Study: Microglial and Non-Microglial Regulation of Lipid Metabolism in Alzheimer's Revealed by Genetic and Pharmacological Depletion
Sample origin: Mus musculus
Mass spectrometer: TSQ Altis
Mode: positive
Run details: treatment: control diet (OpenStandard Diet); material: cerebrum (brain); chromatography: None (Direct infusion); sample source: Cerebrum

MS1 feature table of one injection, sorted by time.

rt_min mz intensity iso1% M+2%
6.79 971.8 2.5e5 - -
6.79 989.8 1.9e5 - -
6.80 673.0 3.2e5 - -
6.80 900.7 2.6e5 - -
6.80 847.2 2.3e5 - -
6.81 655.4 6.3e5 - -
6.81 654.5 4.6e5 - -
6.81 964.9 3.8e5 - -
6.81 982.7 2.0e5 - -
6.81 902.1 1.5e5 - -
6.83 974.3 2.1e5 - -
6.83 953.2 1.9e5 - -
6.83 678.8 1.7e5 - -
6.84 831.5 2.8e5 - -
6.84 926.4 1.6e5 - -
6.84 640.1 1.5e5 - -
6.84 665.0 1.3e5 - -
6.85 663.1 1.8e5 - -
6.87 902.8 2.9e5 - -
6.87 964.6 2.1e5 - -
6.87 963.3 1.6e5 - -
6.88 641.2 2.7e5 - -
6.88 947.2 2.3e5 95 -
6.88 969.6 2.2e5 85 -
6.88 718.3 1.9e5 - -
6.88 621.8 1.6e5 - -
6.88 684.1 1.1e5 - -
6.89 704.2 2.1e5 - -
6.89 927.4 1.3e5 - -
6.91 977.8 4.8e5 - -
6.91 935.2 1.7e5 - -
6.91 720.3 1.5e5 - -
6.92 641.8 1.6e5 - -
6.95 847.6 7.9e5 - -
